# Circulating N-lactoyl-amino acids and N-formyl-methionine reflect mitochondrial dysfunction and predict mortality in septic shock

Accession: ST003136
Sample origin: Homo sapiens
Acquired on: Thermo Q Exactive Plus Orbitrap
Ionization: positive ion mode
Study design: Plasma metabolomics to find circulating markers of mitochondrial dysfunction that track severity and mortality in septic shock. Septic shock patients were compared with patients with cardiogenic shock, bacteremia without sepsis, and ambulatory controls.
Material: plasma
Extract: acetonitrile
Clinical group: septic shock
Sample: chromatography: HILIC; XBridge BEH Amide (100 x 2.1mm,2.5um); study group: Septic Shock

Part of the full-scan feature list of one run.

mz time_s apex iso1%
291.253 168 1.1e5 -
120.081 168 9.4e4 -
129.079 168 8.1e4 -
431.108 168 7.8e4 -
102.055 168 7.5e4 -
271.165 169 1.3e6 14
293.242 169 2.6e5 -
137.046 169 2.0e5 -
291.219 169 1.4e5 -
537.677 169 7.9e4 -
523.336 169 7.7e4 -
302.163 169 7.6e4 -
316.114 169 7.2e4 -
293.147 171 1.4e6 13
167.074 171 5.7e5 8
248.168 171 5.4e5 13
174.087 171 2.9e5 -
309.121 171 2.5e5 -
189.056 171 2.1e5 -
131.045 171 1.6e5 -
292.166 171 1.6e5 20
234.085 171 1.4e5 -
305.161 171 1.4e5 -
423.216 171 1.2e5 -
231.142 171 1.2e5 -
286.067 171 1.1e5 -
132.987 171 1.0e5 -
115.050 172 2.6e5 -
199.048 172 1.5e5 -
167.043 172 1.3e5 -
145.061 172 1.0e5 -
161.092 173 6.6e5 7
198.062 173 1.9e5 -
285.064 174 8.0e5 -
201.102 174 4.5e5 11
488.277 174 4.1e5 -
188.071 174 3.4e5 12
229.097 174 3.4e5 -
360.274 174 2.8e5 17
130.065 174 2.1e5 -
538.281 174 2.1e5 32
105.066 174 1.7e5 -
101.071 174 1.6e5 -
305.110 174 1.4e5 -
639.364 174 1.2e5 -
434.317 174 1.1e5 -
170.060 174 1.0e5 -
324.135 174 7.5e4 -
538.011 174 7.2e4 67
181.069 175 9.2e5 -
106.037 175 6.1e5 -
274.105 175 4.4e5 14
170.092 175 3.0e5 -
205.097 175 2.8e5 14
162.055 175 2.3e5 -
125.071 175 2.0e5 -
159.092 175 1.9e5 -
303.171 175 1.5e5 -
316.194 175 1.3e5 -
245.092 175 1.2e5 -
283.129 175 1.2e5 -
194.085 175 9.0e4 -
77.038 177 7.5e4 -
552.686 177 7.3e4 60
246.152 178 1.7e5 -
719.355 178 1.0e5 39
433.314 179 6.1e5 -
252.123 179 5.9e5 14
467.348 179 4.0e5 33
168.102 179 3.4e5 -
150.091 179 3.4e5 9
197.084 179 3.3e5 18
281.147 179 3.3e5 14
259.165 179 3.3e5 13
203.089 179 2.1e5 -
359.102 179 1.5e5 -
364.070 179 1.4e5 -
651.361 179 1.2e5 -
230.048 179 1.2e5 -
489.281 179 1.2e5 -
334.125 179 1.2e5 -
415.153 179 8.2e4 -
617.416 179 8.2e4 -
230.096 179 7.7e4 -
265.116 179 7.7e4 -
195.077 180 1.1e6 11
120.044 180 1.0e6 7
286.103 180 8.9e5 13
270.041 180 8.0e5 10
473.307 180 5.1e5 16
326.115 180 5.1e5 15
348.097 180 4.4e5 -
112.051 180 3.9e5 -
324.059 180 3.3e5 15
162.058 180 2.6e5 -
366.101 180 1.7e5 22
215.070 180 1.5e5 -
202.144 180 1.3e5 -
754.400 180 1.2e5 49
206.118 180 1.1e5 -
